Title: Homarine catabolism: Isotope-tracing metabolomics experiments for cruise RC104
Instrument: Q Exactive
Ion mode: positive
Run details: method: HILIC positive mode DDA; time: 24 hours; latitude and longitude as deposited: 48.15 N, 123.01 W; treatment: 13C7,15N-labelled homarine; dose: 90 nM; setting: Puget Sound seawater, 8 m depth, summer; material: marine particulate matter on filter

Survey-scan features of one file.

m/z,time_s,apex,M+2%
759.8232,1467,1.5e5,-
561.8286,1467,1.0e5,-
572.8512,1467,9.4e4,-
633.8505,1468,3.6e5,-
549.3666,1469,1.4e5,-
770.3130,1470,1.3e5,-
559.8560,1470,4.6e5,-
129.3329,1470,2.7e5,-
863.8155,1470,1.5e5,-
717.8327,1471,3.3e5,-
550.8693,1471,2.0e5,-
623.8289,1471,1.9e5,-
487.8422,1471,1.4e5,-
74.0607,1472,9.7e5,-
592.8289,1472,7.9e5,-
698.7931,1472,4.3e5,-
636.7927,1472,4.2e5,-
853.7938,1472,3.8e5,-
864.7846,1472,2.0e5,-
129.0304,1472,1.6e5,-
728.3221,1472,1.5e5,-
739.3132,1472,9.3e4,-
758.8208,1473,1.0e6,-
769.8118,1473,5.0e5,-
354.8950,1473,2.6e5,-
832.3137,1473,2.5e5,-
874.3048,1473,2.2e5,-
403.8856,1473,2.2e5,-
128.9804,1473,2.0e5,-
538.3758,1473,1.7e5,-
652.8565,1473,1.7e5,-
94.0455,1473,1.2e5,-
477.8464,1473,9.8e4,-
674.8385,1474,1.4e6,-
508.8467,1474,8.7e5,-
236.9218,1474,5.0e5,-
506.8740,1474,3.4e5,-
129.3331,1474,3.3e5,-
633.3489,1474,2.3e5,-
475.8736,1474,2.2e5,-
128.8762,1474,1.4e5,-
718.8337,1474,1.3e5,-
718.8021,1474,1.3e5,-
644.8406,1474,9.8e4,-
583.8103,1474,9.1e4,-
526.8831,1474,9.1e6,-
590.8562,1474,1.0e6,-
358.8924,1474,5.8e5,-
611.8687,1474,4.5e5,-
298.9222,1474,2.5e5,-
443.9041,1474,2.5e5,-
487.8680,1474,2.1e5,-
571.8503,1474,1.7e5,-
655.8325,1474,1.6e5,-
128.9391,1474,1.4e5,-
519.8375,1474,1.0e5,-
215.0880,1474,1.0e5,-
685.8296,1475,5.4e5,-
658.7747,1475,3.7e5,-
413.8600,1475,2.7e5,-
759.3224,1475,2.6e5,-
495.8829,1475,1.9e5,-
237.0748,1475,1.5e5,-
707.3423,1475,8.3e4,-
622.8587,1476,3.1e5,-
466.8555,1476,1.7e5,-
560.8579,1476,8.3e4,-
465.8860,1477,2.5e5,-
804.7571,1477,2.0e5,-
550.8378,1477,1.5e5,-
698.7670,1477,1.3e5,-
813.7748,1477,1.1e5,-
632.8473,1478,3.7e6,-
695.8512,1478,3.5e5,-
844.7756,1478,1.9e5,-
820.8212,1478,1.6e5,-
686.3315,1478,1.6e5,-
843.8050,1478,1.2e5,-
128.9685,1478,1.2e5,-
209.9725,1478,1.0e5,-
446.8461,1478,3.6e6,-
716.8296,1478,3.0e6,-
654.8293,1478,1.4e6,-
664.3492,1478,5.3e5,-
706.3402,1478,4.1e5,-
568.8742,1478,3.4e5,-
675.3402,1478,3.3e5,-
420.8668,1478,3.0e5,-
696.8205,1478,2.7e5,-
98.0717,1478,2.2e5,-
707.8112,1478,1.9e5,-
749.8021,1478,1.6e5,-
185.1148,1478,1.6e5,-
605.7921,1478,1.2e5,-
87.0558,1478,1.1e5,-
77.0392,1478,8.7e4,-
866.7568,1478,8.6e4,-
274.9100,1479,2.2e7,-
318.8999,1479,9.3e6,-
380.8743,1479,5.0e6,3
610.8653,1479,4.6e6,-
464.8827,1479,3.7e6,-
424.8641,1479,2.5e6,-
800.8119,1479,2.4e6,5
778.8299,1479,2.1e6,-
570.8470,1479,1.8e6,-
486.8387,1479,1.7e6,-
236.0714,1479,1.4e6,-
552.8104,1479,1.2e6,-
738.8115,1479,7.1e5,-
676.8111,1479,6.9e5,-
727.8205,1479,5.9e5,-
822.7939,1479,5.6e5,-
811.8031,1479,4.5e5,-
790.3227,1479,3.1e5,-
528.8560,1479,2.9e5,-
466.8422,1479,2.8e5,-
843.3050,1479,2.6e5,-
382.9044,1479,2.6e5,-
782.7754,1479,2.5e5,-
393.8640,1479,2.4e5,-
833.7846,1479,2.3e5,-
581.8379,1479,2.3e5,-
885.2954,1479,1.5e5,-
404.8864,1479,1.4e5,-
634.8200,1479,1.4e5,-
413.8730,1479,1.3e5,-
770.8138,1479,8.3e4,-
340.8818,1480,9.7e6,-
548.8650,1480,4.5e6,-
402.8822,1480,4.0e6,-
486.8646,1480,3.1e6,-
694.8477,1480,3.0e6,-
621.8563,1480,2.4e6,-
663.8476,1480,2.3e6,-
705.8387,1480,2.0e6,-
579.8652,1480,1.5e6,-
862.8121,1480,1.0e6,-
884.7942,1480,9.5e5,-
842.8031,1480,8.8e5,-
873.8033,1480,7.4e5,-
530.8285,1480,7.2e5,-
527.8866,1480,6.8e5,-
537.8741,1480,6.6e5,-
601.8472,1480,6.0e5,-
314.9025,1480,5.2e5,-
592.8030,1480,4.2e5,-
517.8647,1480,3.4e5,-
612.8380,1480,3.1e5,-
580.3669,1480,3.0e5,-
760.7936,1480,2.8e5,-
720.7750,1480,2.3e5,-
497.8556,1480,1.7e5,-
764.7386,1480,1.6e5,-
602.3488,1480,1.5e5,-
398.8849,1480,1.2e5,-
781.3043,1480,1.0e5,-
64.9867,1480,9.0e4,-
789.8211,1481,1.4e6,-
831.8121,1481,8.7e5,-
748.3315,1481,4.0e5,-
717.3311,1481,3.7e5,-
780.8028,1481,3.5e5,-
801.3137,1481,2.7e5,-
499.8282,1481,2.0e5,-
791.7932,1481,1.9e5,-
687.8024,1481,1.5e5,-
645.8109,1481,9.8e4,-
729.7931,1481,9.5e4,-
824.7664,1481,9.4e4,-
64.0165,1482,9.1e6,-
105.0427,1482,7.0e5,-
622.3581,1482,3.9e5,-
696.8519,1482,1.7e5,-
728.8225,1482,1.3e5,-
448.8505,1482,1.1e5,-
875.7749,1482,9.2e4,-
747.8299,1483,1.5e6,-
614.8108,1483,6.6e5,-
643.8382,1483,6.4e5,-
276.9143,1483,3.7e5,-
664.8501,1483,3.2e5,-
665.8203,1483,2.3e5,-
277.0979,1483,2.2e5,-
447.8494,1483,2.0e5,-
128.9268,1483,1.9e5,-
425.8674,1483,1.4e5,-
874.8051,1483,1.4e5,-
634.8514,1483,1.4e5,-
603.8198,1483,1.3e5,-
360.8781,1483,1.3e5,-
593.8321,1483,1.1e5,-
742.7564,1483,1.1e5,-
656.8020,1484,1.1e5,-
99.5316,1484,9.5e4,-
169.9800,1485,3.0e5,-
591.3582,1485,2.1e5,-
129.0304,1485,1.8e5,-
780.8342,1485,1.7e5,-
444.8736,1485,1.0e5,-
826.7390,1485,9.9e4,-
317.9159,1485,9.7e4,-
802.7843,1485,9.6e4,-
442.9007,1486,3.4e6,-
528.8875,1486,3.7e5,-
128.5757,1486,3.5e5,-
549.8683,1486,3.5e5,-
435.8551,1486,2.6e5,-
612.8695,1486,2.1e5,-
771.7841,1486,1.3e5,-
276.9404,1486,1.2e5,-
864.8159,1486,1.0e5,-
644.3401,1486,8.2e4,-
541.8195,1486,1.2e5,-
539.8467,1487,2.6e5,-
342.8861,1487,1.9e5,-
455.8647,1487,1.5e5,-
812.3044,1488,1.2e5,-
854.2956,1488,1.1e5,-
128.9808,1489,1.9e5,-
119.0817,1493,2.7e5,-
797.8062,1494,1.1e5,-
